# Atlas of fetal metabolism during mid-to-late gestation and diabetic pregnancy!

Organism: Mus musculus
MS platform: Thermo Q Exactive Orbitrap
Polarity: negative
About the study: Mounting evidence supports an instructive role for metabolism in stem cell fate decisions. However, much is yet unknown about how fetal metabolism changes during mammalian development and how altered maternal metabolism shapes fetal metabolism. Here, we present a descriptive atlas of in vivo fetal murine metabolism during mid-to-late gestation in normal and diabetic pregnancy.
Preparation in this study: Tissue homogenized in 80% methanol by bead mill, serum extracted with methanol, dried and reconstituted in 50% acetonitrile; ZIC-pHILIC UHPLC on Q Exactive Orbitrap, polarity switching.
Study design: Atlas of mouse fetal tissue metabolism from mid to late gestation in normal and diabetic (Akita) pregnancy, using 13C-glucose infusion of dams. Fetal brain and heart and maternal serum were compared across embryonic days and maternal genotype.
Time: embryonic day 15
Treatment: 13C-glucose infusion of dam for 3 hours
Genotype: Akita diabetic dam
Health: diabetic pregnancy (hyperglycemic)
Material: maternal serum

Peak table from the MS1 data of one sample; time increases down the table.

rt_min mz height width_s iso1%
19.69 656.7474 1.3e4 54 -
19.69 622.7597 1.3e4 82 -
19.69 343.8679 1.2e4 57 -
19.69 157.0604 1.2e4 25 -
19.76 116.9270 6.0e4 232 -
19.76 355.8709 3.4e4 64 -
19.76 134.9715 2.8e4 161 -
19.76 375.8674 2.7e4 54 -
19.76 448.8323 2.7e4 115 -
19.76 766.6791 2.6e4 100 -
19.76 393.9550 2.3e4 150 -
19.76 224.9146 2.3e4 125 -
19.76 426.8525 1.8e4 107 -
19.76 277.9235 1.7e4 93 -
19.76 448.8119 1.7e4 75 -
19.76 396.8494 1.7e4 68 -
19.76 556.7912 1.2e4 50 -
19.82 424.8272 5.1e4 86 -
19.82 388.8656 4.8e4 133 -
19.82 644.7414 3.6e4 68 -
19.82 372.8915 3.2e4 82 -
19.82 408.8532 3.1e4 71 -
19.82 437.8224 3.0e4 75 -
19.82 306.9204 2.7e4 82 -
19.82 379.8552 2.3e4 71 -
19.82 94.9687 2.2e4 43 -
19.82 245.9080 2.0e4 183 -
19.82 548.7899 1.9e4 125 -
19.82 479.8135 1.7e4 39 -
19.82 872.6434 1.6e4 71 -
19.82 490.8045 1.4e4 107 -
19.82 473.8097 1.4e4 79 -
19.82 414.8444 1.3e4 79 -
19.82 559.7602 1.3e4 40 -
19.82 399.8512 1.3e4 39 -
19.82 127.0749 1.2e4 36 -
19.87 310.8764 5.2e5 175 4
19.87 350.8687 3.6e5 118 4
19.87 416.8403 3.1e5 93 6
19.87 294.9024 3.0e5 79 4
19.87 400.8662 1.6e5 61 -
19.87 200.9559 1.2e5 143 -
19.87 312.9130 1.1e5 78 -
19.87 456.8327 9.7e4 89 -
19.87 266.9281 8.8e4 118 -
19.87 272.9208 6.8e4 89 -
19.87 516.7959 5.4e4 175 -
19.87 440.8585 4.6e4 57 -
19.87 363.8577 4.5e4 57 -
19.87 454.8371 4.0e4 100 -
19.87 500.8221 3.8e4 86 -
19.87 182.9794 3.6e4 46 -
19.87 372.8765 3.6e4 139 -
19.87 300.9154 3.4e4 104 -
19.87 578.7709 2.9e4 86 -
19.87 442.8272 2.5e4 174 -
19.87 562.7966 2.4e4 71 -
19.87 450.8279 2.1e4 93 -
19.87 389.8574 2.0e4 71 -
19.87 318.8866 1.8e4 64 -
19.87 429.8350 1.7e4 75 -
19.87 570.7710 1.7e4 150 -
19.87 487.8009 1.6e4 82 -
19.87 264.9073 1.6e4 103 -
19.87 100.9875 1.5e4 64 -
19.87 378.8844 1.5e4 57 -
19.87 145.9820 1.4e4 122 -
19.87 430.8306 1.4e4 54 -
19.87 176.9405 1.3e4 64 -
19.87 381.8706 1.3e4 50 -
19.87 484.8481 1.2e4 21 -
19.87 694.7036 1.2e4 54 -
19.93 138.9399 4.5e5 21 -
19.93 206.9485 2.4e5 115 -
19.93 334.8948 2.2e5 75 -
19.93 332.8998 4.2e4 68 -
19.93 382.8609 2.8e4 161 -
19.93 498.7938 2.8e4 100 -
19.93 101.9793 2.8e4 186 -
19.93 628.7680 2.7e4 57 -
19.93 506.8298 2.4e4 61 -
19.93 293.8975 2.1e4 183 -
19.93 384.8407 2.0e4 129 -
19.93 586.7456 1.6e4 190 -
19.93 672.7222 1.6e4 107 -
19.93 335.8807 1.3e4 25 -
19.93 407.8387 1.3e4 43 -
19.99 162.9588 1.7e5 39 -
19.99 391.8409 2.1e4 154 -
19.99 383.8543 2.1e4 96 -
19.99 322.8941 2.0e4 147 -
19.99 347.8842 2.0e4 39 -
19.99 438.8630 1.9e4 71 -
19.99 572.7655 1.9e4 121 -
19.99 456.8578 1.8e4 118 -
19.99 426.8316 1.7e4 86 -
19.99 482.8201 1.5e4 75 -
19.99 488.8249 1.5e4 43 -
19.99 460.8398 1.5e4 36 -
19.99 346.8522 1.5e4 96 -
